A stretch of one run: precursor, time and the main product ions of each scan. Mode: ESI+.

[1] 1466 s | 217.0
productMz=80.8; y=0.25
productMz=90.8; y=0.06
productMz=109.0; y=0.02
productMz=119.1; y=0.07
productMz=121.2; y=0.02
productMz=129.0; y=0.04
productMz=134.9; y=0.01
productMz=142.8; y=0.01
productMz=147.0; y=0.06
productMz=148.9; y=0.04
productMz=155.1; y=0.03
productMz=157.0; y=0.03
productMz=158.9; y=0.05
productMz=161.1; y=0.04
productMz=174.9; y=0.11
productMz=176.0; y=0.01
productMz=189.2; y=0.05
productMz=196.5; y=0.02
productMz=197.9; y=0.02
productMz=199.1; y=0.06
productMz=202.2; y=0.01
productMz=217.1; y=1.00

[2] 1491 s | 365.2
productMz=191.1; y=0.05
productMz=199.1; y=0.04
productMz=217.9; y=0.05
productMz=221.5; y=0.10
productMz=225.0; y=0.06
productMz=239.0; y=0.07
productMz=243.1; y=1.00
productMz=251.0; y=0.13
productMz=255.3; y=0.06
productMz=257.3; y=0.05
productMz=263.2; y=0.10
productMz=277.1; y=0.05
productMz=279.2; y=0.04
productMz=305.2; y=0.15
productMz=307.4; y=0.13
productMz=319.2; y=0.19
productMz=320.3; y=0.11
productMz=321.1; y=0.10
productMz=323.2; y=0.05
productMz=331.3; y=0.06
productMz=347.4; y=0.30
productMz=349.7; y=0.15
productMz=365.3; y=0.06

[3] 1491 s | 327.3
productMz=132.9; y=0.47
productMz=152.9; y=0.12
productMz=159.0; y=0.11
productMz=177.0; y=0.41
productMz=201.0; y=0.14
productMz=203.1; y=0.19
productMz=208.7; y=0.10
productMz=211.1; y=0.09
productMz=215.1; y=1.00
productMz=217.2; y=0.20
productMz=219.0; y=0.08
productMz=223.2; y=0.16
productMz=229.1; y=0.15
productMz=232.7; y=0.09
productMz=234.0; y=0.18
productMz=239.2; y=0.17
productMz=250.8; y=0.23
productMz=253.1; y=0.14
productMz=258.9; y=0.26
productMz=261.2; y=0.13
productMz=267.1; y=0.13
productMz=281.1; y=0.10
productMz=283.2; y=0.35
productMz=284.8; y=0.11
productMz=287.0; y=0.08
productMz=291.2; y=0.36
productMz=309.1; y=0.33
productMz=327.2; y=0.56

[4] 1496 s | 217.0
productMz=80.7; y=0.10
productMz=82.8; y=0.01
productMz=95.0; y=0.01
productMz=106.8; y=0.01
productMz=107.9; y=0.02
productMz=116.9; y=0.01
productMz=118.9; y=0.02
productMz=120.9; y=0.04
productMz=122.9; y=0.05
productMz=129.0; y=0.01
productMz=133.0; y=0.04
productMz=137.1; y=0.01
productMz=140.0; y=0.03
productMz=144.0; y=0.01
productMz=147.0; y=0.11
productMz=149.1; y=0.01
productMz=150.0; y=0.01
productMz=157.2; y=0.02
productMz=160.8; y=0.03
productMz=163.1; y=0.01
productMz=172.9; y=0.03
productMz=175.1; y=0.03
productMz=176.2; y=0.04
productMz=177.4; y=0.02
productMz=186.9; y=0.01
productMz=189.1; y=0.06
productMz=199.0; y=0.12
productMz=217.1; y=1.00

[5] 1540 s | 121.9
productMz=67.9; y=0.02
productMz=80.9; y=0.18
productMz=81.9; y=0.02
productMz=93.0; y=0.04
productMz=93.8; y=0.02
productMz=94.9; y=0.10
productMz=104.9; y=0.03
productMz=107.0; y=0.03
productMz=121.9; y=1.00

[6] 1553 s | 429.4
productMz=168.7; y=0.03
productMz=301.0; y=0.03
productMz=317.2; y=0.20
productMz=318.7; y=0.02
productMz=341.0; y=0.45
productMz=371.1; y=0.04
productMz=372.6; y=0.03
productMz=429.4; y=1.00

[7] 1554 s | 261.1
productMz=94.9; y=0.01
productMz=149.1; y=0.04
productMz=149.8; y=0.02
productMz=151.1; y=0.01
productMz=163.1; y=0.02
productMz=171.2; y=0.02
productMz=175.0; y=0.03
productMz=176.9; y=0.05
productMz=179.2; y=0.03
productMz=201.1; y=0.13
productMz=205.0; y=0.06
productMz=206.2; y=0.05
productMz=207.1; y=0.07
productMz=217.1; y=0.05
productMz=218.1; y=0.01
productMz=219.4; y=0.03
productMz=225.0; y=0.02
productMz=231.7; y=0.02
productMz=243.2; y=0.28
productMz=244.2; y=0.04
productMz=246.0; y=0.04
productMz=247.1; y=0.04
productMz=261.1; y=1.00

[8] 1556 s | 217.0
productMz=80.8; y=0.03
productMz=90.8; y=0.03
productMz=94.9; y=0.21
productMz=96.9; y=0.15
productMz=108.9; y=0.05
productMz=119.1; y=0.12
productMz=122.9; y=0.11
productMz=128.9; y=0.28
productMz=132.9; y=0.35
productMz=135.0; y=0.06
productMz=135.9; y=0.05
productMz=142.9; y=0.16
productMz=147.1; y=0.30
productMz=149.1; y=0.12
productMz=156.9; y=0.05
productMz=160.1; y=0.02
productMz=161.1; y=0.31
productMz=171.2; y=0.06
productMz=175.2; y=0.41
productMz=177.1; y=0.03
productMz=186.9; y=0.03
productMz=189.2; y=0.34
productMz=190.1; y=0.04
productMz=199.2; y=0.17
productMz=202.0; y=0.11
productMz=217.0; y=1.00

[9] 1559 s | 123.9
productMz=82.8; y=1.00
productMz=97.0; y=0.11
productMz=106.9; y=0.05
productMz=123.9; y=1.00

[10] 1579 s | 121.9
productMz=67.9; y=0.01
productMz=80.9; y=0.13
productMz=82.0; y=0.02
productMz=92.9; y=0.05
productMz=94.2; y=0.06
productMz=94.9; y=0.11
productMz=104.9; y=0.02
productMz=121.8; y=1.00

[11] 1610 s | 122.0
productMz=80.8; y=0.11
productMz=81.6; y=0.02
productMz=92.8; y=0.03
productMz=93.9; y=0.04
productMz=94.8; y=0.36
productMz=104.9; y=0.02
productMz=121.8; y=1.00

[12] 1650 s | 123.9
productMz=82.1; y=0.15
productMz=82.9; y=1.00
productMz=96.8; y=0.05
productMz=106.9; y=0.05
productMz=124.0; y=1.00

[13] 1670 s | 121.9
productMz=68.1; y=0.01
productMz=69.0; y=0.01
productMz=80.8; y=0.16
productMz=82.1; y=0.01
productMz=93.0; y=0.04
productMz=94.1; y=0.02
productMz=94.9; y=0.13
productMz=103.8; y=0.02
productMz=104.7; y=0.06
productMz=107.0; y=0.02
productMz=122.0; y=1.00

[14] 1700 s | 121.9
productMz=53.9; y=0.01
productMz=80.8; y=0.14
productMz=94.0; y=0.02
productMz=95.0; y=0.13
productMz=104.9; y=0.04
productMz=107.1; y=0.05
productMz=121.9; y=1.00

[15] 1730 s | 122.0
productMz=54.0; y=0.01
productMz=80.9; y=0.19
productMz=82.0; y=0.02
productMz=93.1; y=0.02
productMz=94.9; y=0.13
productMz=105.0; y=0.05
productMz=121.9; y=1.00

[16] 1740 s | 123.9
productMz=80.9; y=0.05
productMz=82.8; y=1.00
productMz=106.9; y=0.15
productMz=124.0; y=0.89

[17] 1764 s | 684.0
productMz=221.0; y=0.04
productMz=325.1; y=0.13
productMz=340.9; y=0.72
productMz=355.1; y=0.23
productMz=358.6; y=0.06
productMz=429.0; y=1.00

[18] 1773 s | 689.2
productMz=253.1; y=0.19
productMz=267.0; y=0.03
productMz=271.2; y=0.11
productMz=327.3; y=0.06
productMz=328.1; y=0.11
productMz=341.1; y=0.24
productMz=342.1; y=0.04
productMz=342.9; y=0.59
productMz=344.0; y=0.30
productMz=345.2; y=0.24
productMz=356.4; y=0.15
productMz=357.1; y=0.04
productMz=358.0; y=0.04
productMz=360.0; y=0.03
productMz=390.8; y=0.15
productMz=429.2; y=0.10
productMz=430.1; y=0.05
productMz=431.2; y=0.21
productMz=432.1; y=0.46
productMz=433.0; y=0.19
productMz=434.1; y=0.15
productMz=630.5; y=0.15
productMz=670.4; y=0.03
productMz=689.3; y=1.00

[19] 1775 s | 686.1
productMz=251.0; y=0.06
productMz=281.2; y=0.04
productMz=325.0; y=0.08
productMz=326.1; y=0.08
productMz=327.0; y=0.05
productMz=341.1; y=0.72
productMz=342.0; y=0.57
productMz=343.0; y=0.30
productMz=355.0; y=0.16
productMz=356.0; y=0.19
productMz=357.0; y=0.12
productMz=358.8; y=0.07
productMz=429.1; y=0.67
productMz=430.0; y=1.00
productMz=431.1; y=0.53
productMz=445.3; y=0.05

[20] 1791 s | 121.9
productMz=68.0; y=0.01
productMz=80.8; y=0.11
productMz=82.0; y=0.02
productMz=92.9; y=0.02
productMz=95.0; y=0.10
productMz=104.9; y=0.01
productMz=122.0; y=1.00

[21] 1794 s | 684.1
productMz=267.0; y=0.05
productMz=281.0; y=0.05
productMz=324.9; y=0.10
productMz=341.0; y=0.73
productMz=355.1; y=0.20
productMz=429.1; y=1.00

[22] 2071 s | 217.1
productMz=80.7; y=0.88
productMz=90.9; y=0.19
productMz=95.0; y=0.07
productMz=109.0; y=0.09
productMz=129.0; y=0.20
productMz=133.1; y=0.05
productMz=146.9; y=0.10
productMz=148.8; y=0.05
productMz=159.0; y=0.07
productMz=160.2; y=0.04
productMz=160.9; y=0.23
productMz=161.7; y=0.07
productMz=172.9; y=0.11
productMz=175.1; y=0.25
productMz=176.0; y=0.08
productMz=177.1; y=0.05
productMz=189.1; y=0.34
productMz=199.2; y=0.09
productMz=217.0; y=1.00

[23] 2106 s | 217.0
productMz=80.8; y=1.00
productMz=90.8; y=0.06
productMz=120.9; y=0.05
productMz=142.9; y=0.05
productMz=147.1; y=0.22
productMz=148.8; y=0.10
productMz=161.0; y=0.10
productMz=170.9; y=0.05
productMz=173.1; y=0.08
productMz=175.0; y=0.10
productMz=175.9; y=0.18
productMz=190.2; y=0.05
productMz=199.1; y=0.04
productMz=200.1; y=0.04
productMz=217.1; y=0.69

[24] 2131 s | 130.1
productMz=56.9; y=0.06
productMz=73.9; y=0.44
productMz=85.8; y=0.19
productMz=86.4; y=0.06
productMz=88.9; y=0.02
productMz=130.0; y=1.00

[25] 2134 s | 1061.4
productMz=852.4; y=0.15
productMz=856.8; y=0.08
productMz=867.4; y=0.34
productMz=904.3; y=0.08
productMz=932.2; y=0.10
productMz=944.8; y=0.18
productMz=956.5; y=0.11
productMz=961.6; y=0.52
productMz=969.9; y=0.33
productMz=985.2; y=0.07
productMz=987.8; y=0.18
productMz=992.4; y=0.08
productMz=993.8; y=0.08
productMz=994.9; y=0.14
productMz=1000.2; y=0.05
productMz=1015.5; y=0.26
productMz=1018.5; y=0.07
productMz=1022.8; y=0.10
productMz=1026.8; y=0.13
productMz=1033.2; y=0.34
productMz=1034.7; y=0.12
productMz=1038.4; y=1.00
productMz=1039.9; y=0.23
productMz=1042.3; y=0.06
productMz=1043.7; y=0.06
productMz=1049.0; y=0.14
productMz=1061.3; y=0.21

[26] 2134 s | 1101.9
productMz=629.7; y=0.06
productMz=647.4; y=0.14
productMz=673.8; y=0.07
productMz=774.7; y=0.13
productMz=796.1; y=0.38
productMz=814.2; y=0.12
productMz=818.1; y=0.75
productMz=818.9; y=0.10
productMz=941.5; y=0.05
productMz=951.0; y=0.06
productMz=951.9; y=0.11
productMz=959.2; y=0.66
productMz=1000.9; y=0.43
productMz=1001.7; y=0.32
productMz=1005.9; y=0.09
productMz=1010.4; y=0.21
productMz=1025.9; y=0.05
productMz=1033.2; y=0.30
productMz=1038.4; y=0.18
productMz=1048.4; y=0.13
productMz=1056.1; y=0.05
productMz=1059.4; y=0.14
productMz=1065.5; y=0.27
productMz=1073.1; y=0.15
productMz=1078.5; y=1.00
productMz=1081.1; y=0.29
productMz=1082.1; y=0.53
productMz=1102.0; y=0.15

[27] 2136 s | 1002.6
productMz=784.6; y=0.09
productMz=808.2; y=0.42
productMz=809.5; y=0.08
productMz=862.2; y=0.08
productMz=869.7; y=0.09
productMz=873.6; y=0.08
productMz=902.0; y=0.39
productMz=902.8; y=0.77
productMz=908.1; y=0.24
productMz=918.2; y=0.14
productMz=923.8; y=0.14
productMz=926.7; y=0.08
productMz=931.8; y=0.17
productMz=956.7; y=0.15
productMz=957.5; y=0.16
productMz=960.0; y=0.07
productMz=963.4; y=0.08
productMz=966.8; y=0.08
productMz=968.0; y=0.43
productMz=970.2; y=0.35
productMz=979.6; y=0.37
productMz=982.6; y=0.45
productMz=985.1; y=1.00
productMz=986.5; y=0.16
productMz=987.4; y=0.12
productMz=988.1; y=0.14
productMz=990.5; y=0.09
productMz=992.7; y=0.07

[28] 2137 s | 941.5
productMz=642.4; y=0.04
productMz=698.0; y=0.04
productMz=744.1; y=0.05
productMz=745.2; y=0.05
productMz=794.4; y=0.08
productMz=798.4; y=0.07
productMz=804.8; y=0.05
productMz=814.1; y=0.11
productMz=844.3; y=0.06
productMz=847.0; y=0.19
productMz=851.9; y=0.08
productMz=854.6; y=0.07
productMz=872.4; y=0.18
productMz=882.3; y=0.10
productMz=907.0; y=0.16
productMz=910.6; y=0.15
productMz=911.2; y=0.06
productMz=912.2; y=0.62
productMz=915.7; y=0.37
productMz=918.3; y=0.78
productMz=920.2; y=0.08
productMz=921.0; y=0.19
productMz=921.8; y=0.13
productMz=922.5; y=0.38
productMz=926.3; y=0.77
productMz=927.0; y=1.00
productMz=928.8; y=0.16
productMz=941.7; y=0.17

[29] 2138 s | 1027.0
productMz=735.6; y=0.08
productMz=808.3; y=0.10
productMz=822.5; y=0.31
productMz=823.5; y=0.21
productMz=832.3; y=0.48
productMz=833.1; y=0.29
productMz=884.0; y=0.16
productMz=884.8; y=0.08
productMz=890.3; y=0.08
productMz=926.5; y=1.00
productMz=927.3; y=0.19
productMz=932.3; y=0.38
productMz=951.8; y=0.07
productMz=958.6; y=0.37
productMz=962.9; y=0.09
productMz=981.0; y=0.09
productMz=987.2; y=0.19
productMz=988.4; y=0.12
productMz=992.5; y=0.17
productMz=994.9; y=0.15
productMz=996.8; y=0.19
productMz=998.0; y=0.09
productMz=1006.6; y=0.14
productMz=1007.5; y=0.34
productMz=1009.6; y=0.18
productMz=1011.7; y=0.17
productMz=1012.4; y=0.09
productMz=1015.1; y=0.13

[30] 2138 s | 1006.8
productMz=802.5; y=0.99
productMz=810.6; y=0.23
productMz=812.5; y=1.00
productMz=870.2; y=0.24
productMz=880.5; y=0.14
productMz=890.4; y=0.12
productMz=906.9; y=0.47
productMz=911.9; y=0.19
productMz=926.7; y=0.11
productMz=933.8; y=0.14
productMz=938.2; y=0.30
productMz=939.1; y=0.23
productMz=946.3; y=0.17
productMz=948.3; y=0.14
productMz=949.4; y=0.24
productMz=959.8; y=0.32
productMz=962.6; y=0.30
productMz=963.4; y=0.14
productMz=966.8; y=0.33
productMz=967.5; y=0.55
productMz=977.3; y=0.96
productMz=983.7; y=0.33
productMz=986.6; y=0.47
productMz=987.5; y=0.19
productMz=989.2; y=0.64
productMz=992.1; y=0.76
productMz=1000.6; y=0.17
productMz=1006.5; y=0.14

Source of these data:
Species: Actaea racemosa
Mass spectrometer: LTQ
Study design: Chromatography fractions from botanical extracts with demonstrated antioxidant activity in a DPPH assay were analysed by LC-MS/MS for molecular networking and dereplication in an undergraduate course. The runs cover several medicinal plant species.
Preparation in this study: Botanical extracts fractionated by chromatography, selected by DPPH antioxidant assay; LC-MS/MS on an LTQ instrument.
Sample: material: aerial parts; method: LTQ LC-MS/MS
Dataset: Incorporating LC-MS/MS Analysis and the Dereplication of Natural Product Samples into an Upper-Division Undergraduate Laboratory Course
